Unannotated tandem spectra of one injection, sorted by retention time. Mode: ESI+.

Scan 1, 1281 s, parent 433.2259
137.1330 [100]
81.0697 [94]
131.0502 [82]
138.1366 [24]
95.0849 [7]
297.1348 [6]
82.0739 [5]
125.0886 [5]
103.0545 [5]

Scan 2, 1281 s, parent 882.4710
297.1122 [100]
137.1315 [80]
450.2670 [27]
131.0519 [24]
433.2381 [21]
298.1186 [17]
451.2739 [10]
138.1379 [10]
434.2289 [4]
314.1571 [4]
81.0691 [4]
269.1469 [3]

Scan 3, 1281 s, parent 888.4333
455.2203 [100]
456.2246 [33]
319.0941 [11]
457.2232 [7]
115.0736 [3]
85.0647 [3]

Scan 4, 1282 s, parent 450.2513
137.1330 [100]
131.0493 [85]
81.0699 [59]
138.1357 [11]
132.0526 [8]
95.0855 [5]
82.0739 [3]

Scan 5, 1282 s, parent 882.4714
297.1104 [100]
137.1328 [77]
131.0500 [31]
433.2335 [29]
450.2617 [19]
298.1135 [18]
138.1347 [10]
451.2596 [9]
81.0704 [8]
434.2388 [5]

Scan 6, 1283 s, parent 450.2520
137.1320 [100]
131.0489 [73]
81.0699 [58]
138.1348 [10]
132.0522 [7]
82.0729 [5]
103.0549 [4]
95.0843 [3]

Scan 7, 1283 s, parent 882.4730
297.1124 [100]
137.1326 [90]
131.0490 [35]
433.2391 [28]
298.1132 [23]
450.2606 [18]
434.2350 [11]
138.1348 [9]
451.2649 [6]
81.0708 [6]
314.1331 [3]

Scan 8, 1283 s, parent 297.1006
131.0491 [100]
103.0544 [21]
132.0531 [11]

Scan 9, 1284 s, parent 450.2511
137.1325 [100]
131.0487 [87]
81.0692 [75]
138.1350 [9]
132.0526 [9]
95.0837 [5]
103.0532 [5]
82.0731 [4]

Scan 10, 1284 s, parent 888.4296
455.2187 [100]
456.2260 [35]
319.0938 [11]
457.2189 [4]
320.0903 [4]

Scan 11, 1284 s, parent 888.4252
455.2179 [100]
456.2195 [30]
319.0910 [12]
457.2283 [5]

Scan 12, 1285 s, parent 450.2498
137.1320 [100]
131.0483 [83]
81.0696 [68]
138.1350 [15]
132.0516 [9]
103.0515 [5]
95.0869 [4]
82.0740 [3]

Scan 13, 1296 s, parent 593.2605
533.2473 [100]
131.0489 [83]
533.3694 [48]

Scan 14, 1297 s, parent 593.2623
133.0977 [100]
131.0463 [98]
149.0655 [90]
534.2521 [80]
107.0830 [62]
533.2416 [46]
358.3548 [45]
136.1328 [43]
135.1165 [41]
487.1313 [39]
145.0983 [38]

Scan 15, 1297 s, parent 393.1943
376.2573 [100]
377.2600 [24]
269.0756 [17]
270.0757 [10]
378.2733 [8]
311.1143 [7]
292.2036 [5]
283.1408 [5]
165.0184 [4]
302.1890 [4]
289.1422 [4]

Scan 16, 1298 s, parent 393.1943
376.2570 [100]
269.0789 [47]
377.2603 [24]
165.0181 [8]
270.0818 [8]
293.1933 [8]
337.1374 [6]
289.1343 [4]

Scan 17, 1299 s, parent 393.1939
376.2588 [100]
269.0786 [50]
377.2605 [18]
165.0190 [18]
289.1432 [8]
270.0883 [8]
283.0891 [6]
218.1472 [4]
292.1915 [4]
284.1018 [3]
179.0891 [3]

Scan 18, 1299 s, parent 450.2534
137.1332 [100]
131.0480 [93]
81.0695 [40]
138.1326 [13]
132.0535 [7]
103.0554 [7]
307.1561 [5]
82.0718 [5]

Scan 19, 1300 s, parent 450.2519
137.1329 [100]
131.0494 [88]
81.0698 [23]
132.0509 [9]
138.1351 [7]
95.0838 [4]
249.1666 [3]

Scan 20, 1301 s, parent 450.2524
131.0494 [100]
137.1327 [95]
81.0710 [29]
138.1369 [15]
103.0538 [9]
132.0547 [7]
95.0845 [4]

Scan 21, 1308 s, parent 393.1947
376.2585 [100]
377.2628 [14]
257.0749 [9]
269.0895 [6]
293.1794 [5]
131.0507 [4]
313.3858 [4]
209.1194 [3]
378.2580 [3]
267.1090 [3]
330.6679 [3]

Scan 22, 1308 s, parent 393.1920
376.2600 [100]
377.2626 [34]
257.0797 [24]
269.0817 [9]
258.0796 [7]
165.0147 [6]
81.0700 [5]
95.0840 [5]
271.1099 [4]
378.2756 [4]
210.1172 [3]

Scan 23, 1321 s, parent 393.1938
376.2596 [100]
377.2579 [27]
269.0792 [20]
289.1428 [7]
165.0152 [6]
293.1833 [6]
378.2693 [5]
270.0913 [5]
81.0694 [4]
283.0973 [4]
207.0759 [4]
311.1469 [4]
179.0415 [3]

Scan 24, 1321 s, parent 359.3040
71.0849 [100]
85.1014 [78]
95.0851 [69]
81.0690 [40]
109.1021 [32]
83.0846 [30]
97.1005 [26]
67.0543 [21]
123.1195 [18]
267.2650 [17]
285.2783 [10]
341.3465 [10]
111.1164 [9]
341.3064 [9]
69.0709 [9]
267.3043 [8]
72.0867 [8]
268.2758 [8]

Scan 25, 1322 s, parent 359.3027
71.0852 [100]
85.1001 [99]
95.0853 [75]
81.0692 [46]
109.1013 [37]
83.0847 [33]
123.1152 [32]
341.3033 [29]
97.1021 [25]
99.1178 [20]
67.0537 [20]
111.1187 [17]
137.1303 [17]
69.0691 [13]
267.2697 [12]
113.1327 [12]
96.0905 [10]
268.2712 [9]

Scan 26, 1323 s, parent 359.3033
95.0852 [100]
71.0853 [94]
85.1012 [83]
109.1006 [57]
83.0851 [45]
97.0997 [42]
267.2666 [36]
123.1175 [34]
81.0705 [30]
69.0682 [23]
111.1157 [22]
67.0541 [20]
113.1309 [16]
72.0855 [15]
137.1306 [13]
341.3045 [12]
93.0685 [11]
99.1180 [11]

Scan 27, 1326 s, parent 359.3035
71.0854 [100]
85.0998 [81]
95.0854 [59]
81.0694 [51]
83.0842 [41]
97.0995 [36]
67.0549 [29]
341.3212 [25]
109.1030 [25]
267.2659 [23]
123.1149 [21]
111.1190 [20]
69.0682 [17]
137.1316 [17]
99.1186 [16]
72.0870 [12]
285.2745 [11]
151.1625 [10]

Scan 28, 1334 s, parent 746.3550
137.1322 [100]
81.0698 [36]
279.1032 [21]
131.0480 [14]
138.1401 [9]
427.1518 [9]
245.1333 [8]
149.0672 [6]
593.2049 [6]
95.0852 [6]
429.1788 [6]
395.1171 [5]
313.3247 [5]
576.2343 [5]
246.1460 [4]
245.2572 [4]
613.4940 [4]

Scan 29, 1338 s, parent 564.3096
135.1156 [100]
131.0501 [74]
107.0843 [38]
93.0692 [13]
91.0512 [11]
136.1253 [8]
132.0519 [7]
79.0538 [5]

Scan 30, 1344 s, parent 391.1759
376.2586 [100]
255.0656 [13]
267.0613 [10]
377.2605 [8]

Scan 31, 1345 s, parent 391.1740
376.2599 [100]
267.0678 [15]
377.2505 [9]
255.0632 [6]
268.0609 [5]
377.2943 [5]
358.2218 [3]
335.1436 [3]

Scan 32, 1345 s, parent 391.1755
376.2599 [100]
267.0634 [19]
377.2617 [12]
255.0621 [9]
377.3501 [4]

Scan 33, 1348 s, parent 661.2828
575.2596 [100]
576.2675 [43]
575.3658 [22]
488.2496 [20]
131.0494 [19]
277.1980 [16]
487.2220 [16]
516.1979 [16]
407.1547 [16]
610.4364 [16]

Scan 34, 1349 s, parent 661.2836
575.2717 [100]
515.2418 [28]
576.2449 [14]
516.2404 [11]

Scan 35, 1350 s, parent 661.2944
661.3025 [100]
575.2638 [20]
576.2887 [12]
515.2431 [8]
576.3800 [8]
254.1793 [7]
147.1282 [6]
149.1301 [6]
279.1222 [5]

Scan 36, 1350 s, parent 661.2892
661.2987 [100]
575.2554 [21]
576.2612 [11]
515.2438 [8]
607.4003 [6]
503.4050 [6]
602.2848 [6]
627.4060 [6]
201.1591 [6]
508.4060 [5]
336.2595 [5]
490.2435 [5]
277.2220 [5]

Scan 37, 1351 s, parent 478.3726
404.3470 [100]
405.3504 [81]
166.1708 [38]

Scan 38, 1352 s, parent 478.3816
478.3851 [100]
404.3488 [12]
405.3530 [7]
101.0689 [4]

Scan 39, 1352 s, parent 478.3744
404.3594 [100]
168.0887 [29]
405.3565 [28]
81.0679 [27]

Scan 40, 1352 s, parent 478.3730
404.3495 [100]
405.3586 [33]
351.2941 [19]

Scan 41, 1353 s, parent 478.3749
404.3519 [100]
405.3572 [35]
149.0224 [30]
201.1770 [28]
406.3449 [27]

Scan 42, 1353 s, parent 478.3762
404.3461 [100]
404.3980 [27]
395.7667 [23]
461.4003 [21]

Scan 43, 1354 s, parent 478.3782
478.3839 [100]
404.3573 [17]
405.3417 [4]

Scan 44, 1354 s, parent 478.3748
404.3458 [100]
101.0694 [37]
405.4088 [35]

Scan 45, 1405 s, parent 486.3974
187.1327 [100]
151.1126 [85]
169.1212 [67]
133.1011 [47]
265.2494 [37]
85.0653 [25]
247.2428 [15]
109.1002 [15]
152.1115 [14]
188.1304 [14]
266.2447 [12]
107.0825 [12]
451.3742 [9]
121.1028 [8]
71.0482 [8]
95.0832 [8]
170.1370 [7]
452.3793 [7]

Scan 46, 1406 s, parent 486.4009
187.1331 [100]
169.1193 [82]
151.1121 [68]
133.1002 [51]
188.1316 [27]
265.2556 [27]
85.0652 [23]
109.1002 [13]
247.2513 [13]
152.1142 [11]
266.2559 [10]
107.0847 [10]
283.2642 [8]
134.1015 [8]
111.1173 [7]
91.0537 [7]
170.1246 [7]
123.1151 [6]

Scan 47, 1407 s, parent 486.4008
187.1301 [100]
151.1126 [54]
133.1008 [45]
169.1228 [43]
265.2520 [38]
85.0625 [18]
109.0982 [15]
188.1379 [15]
247.2433 [11]
170.1245 [9]
69.0711 [7]
67.0530 [7]
123.1261 [7]
283.2534 [7]
152.1134 [6]
266.2547 [6]
91.0543 [6]
105.0718 [6]

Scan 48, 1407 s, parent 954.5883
613.4758 [100]
335.2611 [80]
614.4920 [34]
596.4660 [20]
336.2634 [16]
595.4745 [13]
337.2643 [13]
333.2445 [11]
163.0644 [9]
261.2315 [9]
177.1626 [8]
614.6295 [8]
145.0502 [7]
954.5902 [7]
91.0448 [7]
615.5605 [7]
615.4829 [7]
335.3613 [6]

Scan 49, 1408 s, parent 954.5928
613.4798 [100]
335.2566 [64]
614.4874 [43]
595.4604 [17]
163.0583 [15]
333.2375 [15]
336.2613 [9]
337.2794 [7]
261.2184 [6]
544.4254 [6]
262.2328 [5]
615.4920 [5]
260.2011 [5]
423.3314 [4]
335.3548 [4]
336.3082 [4]
477.3397 [4]
596.4896 [4]

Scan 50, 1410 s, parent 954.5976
613.4798 [100]
335.2629 [63]
614.4849 [44]
336.2588 [21]
595.4870 [15]
333.2454 [14]
261.2202 [14]
259.2047 [12]
163.0600 [12]
615.4846 [11]
337.2628 [9]
614.6026 [8]
543.4214 [7]
596.4485 [7]
642.5114 [7]
147.1172 [6]
261.3224 [6]
503.4925 [6]

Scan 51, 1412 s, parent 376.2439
292.2026 [100]
302.1917 [76]
303.1925 [66]
293.1833 [61]
302.3114 [43]

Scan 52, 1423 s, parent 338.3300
97.1012 [100]
83.0863 [78]
69.0696 [47]
114.0901 [46]
81.0705 [41]
121.0999 [39]
128.1094 [38]
95.0854 [38]
109.0989 [35]
100.0766 [33]
135.1156 [33]
86.0590 [31]
111.1162 [30]
71.0841 [29]
85.1001 [27]
111.0780 [25]
97.0631 [24]
149.1294 [22]

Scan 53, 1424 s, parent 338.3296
83.0861 [100]
97.1022 [60]
69.0702 [44]
95.0844 [37]
111.1165 [36]
111.0799 [34]
97.0651 [34]
135.1181 [32]
100.0744 [32]
71.0852 [28]
109.1032 [27]
114.0934 [26]
81.0694 [25]
121.1040 [23]
128.1078 [23]
93.0690 [20]
85.0994 [19]
139.1105 [17]

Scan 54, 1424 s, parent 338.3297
83.0843 [100]
97.1011 [76]
69.0700 [76]
71.0844 [55]
100.0756 [47]
81.0709 [45]
95.0855 [44]
114.0896 [43]
135.1176 [38]
97.0636 [34]
111.1152 [33]
149.1296 [31]
128.1069 [29]
93.0692 [28]
85.1020 [26]
121.1001 [26]
125.0942 [25]
109.1011 [24]

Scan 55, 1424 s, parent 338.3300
97.1015 [100]
83.0860 [93]
69.0696 [71]
114.0912 [54]
95.0858 [49]
97.0640 [41]
71.0847 [41]
111.1144 [40]
135.1147 [35]
100.0758 [32]
85.1012 [30]
109.1008 [28]
111.0823 [28]
81.0712 [27]
123.1166 [27]
121.1002 [24]
93.0711 [23]
128.1080 [22]

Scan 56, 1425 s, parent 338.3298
83.0851 [100]
97.1012 [83]
69.0707 [62]
71.0849 [54]
81.0678 [36]
114.0943 [35]
111.1159 [32]
121.1031 [31]
149.1316 [30]
135.1151 [28]
111.0792 [27]
97.0652 [24]
100.0771 [22]
109.1017 [22]
125.0961 [22]
93.0683 [21]
85.1015 [18]
86.0594 [17]

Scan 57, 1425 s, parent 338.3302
97.1008 [100]
83.0848 [81]
69.0700 [62]
111.1159 [48]
114.0914 [31]
100.0744 [31]
95.0843 [31]
71.0833 [30]
111.0796 [29]
121.1006 [27]
97.0670 [27]
85.0995 [25]
139.1131 [22]
128.1074 [21]
109.1048 [20]
135.1194 [19]
149.1315 [19]
142.1225 [19]

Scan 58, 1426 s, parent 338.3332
83.0862 [100]
69.0693 [83]
97.1019 [75]
95.0863 [50]
81.0695 [43]
71.0858 [42]
100.0762 [35]
128.1048 [35]
97.0640 [31]
67.0531 [30]
111.1157 [30]
135.1152 [30]
114.0920 [29]
125.0986 [27]
109.1037 [25]
86.0582 [25]
121.1013 [25]
85.0998 [22]

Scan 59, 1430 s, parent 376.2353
292.2070 [100]
302.1830 [79]
293.1865 [64]
210.1186 [61]
218.1354 [40]
344.2429 [37]

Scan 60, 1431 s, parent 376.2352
302.1866 [100]
293.1851 [68]
292.2011 [53]
303.1869 [33]
343.1947 [24]

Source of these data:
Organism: Eremophila sargentii
MS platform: micrOTOF-Q II
Sample: setting: eremean; material: leaf extract; phylogenetic clade: h14
Title: Plant tribe Myoporeae: 291 species and subspecies
Keywords: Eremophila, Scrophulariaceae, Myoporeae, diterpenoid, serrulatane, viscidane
